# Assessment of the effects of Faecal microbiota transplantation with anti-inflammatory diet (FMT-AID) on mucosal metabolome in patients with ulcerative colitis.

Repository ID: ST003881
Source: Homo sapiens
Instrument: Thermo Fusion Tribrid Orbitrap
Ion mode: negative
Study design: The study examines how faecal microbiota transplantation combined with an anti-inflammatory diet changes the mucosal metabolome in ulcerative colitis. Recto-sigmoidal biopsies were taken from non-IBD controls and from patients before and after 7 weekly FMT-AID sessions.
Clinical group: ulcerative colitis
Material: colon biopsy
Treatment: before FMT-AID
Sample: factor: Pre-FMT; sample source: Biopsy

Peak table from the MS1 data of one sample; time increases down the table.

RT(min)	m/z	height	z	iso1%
6.74	106.019	5.1e3	-	-
6.77	376.152	8.1e4	1	18
6.77	332.125	4.3e4	-	-
6.77	149.024	4.1e4	-	-
6.77	458.078	2.8e4	2	29
6.77	161.936	2.8e4	-	-
6.77	279.024	2.2e4	-	-
6.77	112.972	9.8e3	-	-
6.77	246.937	8.0e3	-	-
6.77	174.931	6.9e3	-	-
6.77	520.910	4.7e3	-	-
6.80	129.976	8.8e4	-	-
6.80	250.072	2.4e4	-	-
6.80	138.987	2.3e4	-	-
6.80	369.214	1.3e4	-	-
6.80	683.447	1.2e4	-	-
6.80	326.209	1.2e4	-	-
6.80	135.902	6.1e3	-	-
6.80	283.913	5.8e3	-	-
6.80	629.074	5.7e3	-	-
6.80	232.945	5.7e3	-	-
6.83	91.013	5.2e4	-	-
6.83	325.862	1.8e4	-	-
6.83	196.985	1.7e4	-	-
6.83	116.942	8.5e3	-	-
6.83	162.933	8.4e3	-	-
6.83	531.279	8.4e3	-	-
6.83	232.935	8.2e3	-	-
6.83	184.993	7.7e3	-	-
6.83	166.975	7.1e3	-	-
6.83	208.935	6.4e3	-	-
6.83	227.129	6.1e3	-	-
6.86	241.119	7.0e4	-	-
6.86	413.205	2.2e4	-	-
6.86	89.033	1.4e4	-	-
6.86	406.136	1.4e4	-	-
6.86	136.040	1.3e4	-	-
6.86	442.231	1.1e4	-	-
6.86	95.025	8.5e3	-	-
6.86	174.982	6.9e3	-	-
6.86	168.991	6.5e3	-	-
6.86	159.979	6.0e3	-	-
6.86	202.961	5.3e3	-	-
6.86	156.895	4.9e3	-	-
6.89	381.215	1.2e4	-	-
6.89	173.009	7.3e3	-	-
6.92	324.058	3.9e4	-	-
6.92	218.049	2.5e4	-	-
6.92	333.113	2.2e4	-	-
6.92	215.093	1.1e4	-	-
6.92	677.866	1.0e4	-	-
6.95	344.183	1.3e4	-	-
6.95	330.167	1.2e4	-	-
6.95	203.093	1.1e4	-	-
6.97	90.994	5.0e4	-	-
6.97	701.363	2.3e4	1	50
6.97	259.130	2.2e4	-	-
6.97	91.013	1.6e4	-	-
7.00	433.173	2.8e4	-	-
7.00	154.014	2.1e4	-	-
7.00	196.985	1.7e4	-	-
7.00	325.537	1.1e4	-	-
7.00	125.035	1.1e4	-	-
7.00	174.961	8.5e3	-	-
7.00	234.912	6.7e3	-	-
7.03	394.162	9.8e4	1	16
7.03	316.188	4.4e4	-	-
7.03	661.871	2.8e4	2	67
7.03	324.529	1.5e4	-	-
7.03	510.257	1.3e4	-	-
7.03	138.980	1.1e4	-	-
7.03	121.944	8.3e3	-	-
7.03	109.029	6.8e3	-	-
7.03	237.908	6.8e3	-	-
7.06	363.120	8.4e4	-	-
7.06	358.199	1.6e4	-	-
7.06	784.494	1.1e4	-	-
7.06	162.934	7.6e3	-	-
7.06	127.004	6.7e3	-	-
7.09	196.985	1.9e4	-	-
7.09	177.957	1.7e4	-	-
7.09	190.051	9.1e3	-	-
7.09	784.150	8.6e3	-	-
7.09	394.891	6.0e3	-	-
7.09	172.061	5.7e3	-	-
7.09	181.051	5.4e3	-	-
7.09	138.028	5.0e3	-	-
7.12	360.062	5.0e4	-	-
7.12	333.043	4.6e4	-	-
7.12	309.107	3.3e4	-	-
7.12	615.348	2.5e4	-	-
7.12	112.999	2.1e4	-	-
7.12	233.007	1.5e4	-	-
7.12	544.278	1.3e4	-	-
7.12	89.034	8.1e3	-	-
7.12	168.981	7.6e3	-	-
7.15	157.012	5.6e4	-	-
7.15	209.046	2.7e4	-	-
7.15	401.241	1.7e4	-	-
7.15	221.010	1.4e4	-	-
7.15	582.881	7.5e3	-	-
7.15	143.935	7.0e3	-	-
7.15	316.888	6.4e3	-	-
7.15	195.989	5.9e3	-	-
7.18	586.252	5.6e4	-	-
7.18	731.833	2.9e4	2	72
7.18	176.072	2.2e4	-	-
7.18	226.070	1.9e4	-	-
7.18	219.952	1.5e4	-	-
7.18	659.254	1.3e4	-	-
7.18	195.030	9.6e3	-	-
7.18	150.983	6.8e3	-	-
7.18	226.928	5.6e3	-	-
7.21	91.001	3.5e4	-	-
7.21	238.913	2.0e4	-	-
7.21	306.938	1.6e4	-	-
7.21	257.103	1.2e4	-	-
7.21	439.068	9.8e3	-	-
7.21	153.003	8.5e3	-	-
7.21	448.146	7.7e3	-	-
7.21	326.904	7.5e3	-	-
7.21	203.087	7.1e3	-	-
7.21	184.993	6.5e3	-	-
7.24	244.083	3.8e4	-	-
7.24	199.059	2.0e4	-	-
7.24	181.992	1.8e4	-	-
7.24	193.014	1.7e4	-	-
7.24	373.209	1.6e4	-	-
7.24	412.119	1.5e4	-	-
7.24	401.204	1.1e4	-	-
7.24	243.135	1.1e4	-	-
7.24	324.022	8.7e3	-	-
7.24	269.060	6.4e3	-	-
7.24	232.932	6.0e3	-	-
7.27	735.380	9.3e4	2	69
7.27	144.045	7.6e4	-	-
7.27	204.041	5.3e4	-	-
7.27	293.115	1.3e4	-	-
7.27	560.258	1.3e4	-	-
7.27	112.988	1.1e4	-	-
7.27	228.996	1.1e4	-	-
7.27	142.087	1.0e4	-	-
7.27	225.017	8.1e3	-	-
7.27	112.004	5.7e3	-	-
7.27	153.056	5.2e3	-	-
7.30	460.242	9.2e4	1	20
7.30	586.744	4.2e4	2	51
7.30	495.210	3.9e4	-	-
7.30	502.252	2.7e4	-	-
7.30	504.229	2.1e4	-	-
7.30	222.950	1.1e4	-	-
7.30	271.929	1.1e4	-	-
7.30	195.066	9.7e3	-	-
7.33	91.004	6.9e4	-	-
7.33	91.013	5.2e4	-	-
7.33	696.358	5.1e4	1	34
7.33	186.077	4.1e4	-	-
7.33	746.338	1.3e4	-	-
7.33	167.035	1.2e4	-	-
7.33	377.136	7.5e3	-	-
7.33	323.029	6.0e3	-	-
7.36	230.956	5.8e4	-	-
7.36	542.736	2.5e4	-	-
7.36	415.220	7.2e3	-	-
7.36	214.049	6.4e3	-	-
7.36	443.866	5.6e3	-	-
7.39	202.995	8.1e4	-	-
7.39	91.013	4.6e4	-	-
7.39	270.983	3.4e4	-	-
7.39	528.268	2.8e4	-	-
7.39	287.973	1.9e4	-	-
7.39	174.951	1.7e4	-	-
7.39	131.995	1.6e4	-	-
7.39	174.056	9.4e3	-	-
7.39	127.003	6.3e3	-	-
7.39	85.029	6.3e3	-	-
7.39	160.893	5.4e3	-	-
7.42	175.984	1.0e5	-	-
7.42	436.173	5.9e4	1	19
7.42	438.567	2.7e4	-	-
7.42	391.199	2.0e4	-	-
7.42	203.093	1.6e4	-	-
7.42	321.094	1.3e4	-	-
7.42	228.997	1.2e4	-	-
7.42	204.991	1.1e4	-	-
7.42	116.931	9.5e3	-	-
7.42	159.006	9.3e3	-	-
7.42	458.862	7.0e3	-	-
7.42	199.001	6.1e3	-	-
7.42	207.968	5.8e3	-	-
7.45	845.887	6.2e4	2	78
7.45	89.015	1.1e4	-	-
7.45	537.184	1.0e4	-	-
7.45	246.937	6.9e3	-	-
7.45	320.953	6.1e3	-	-
7.48	172.098	2.4e4	-	-
7.48	260.054	2.0e4	-	-
7.48	383.230	1.3e4	-	-
7.48	154.996	6.8e3	-	-
7.48	181.051	6.6e3	-	-
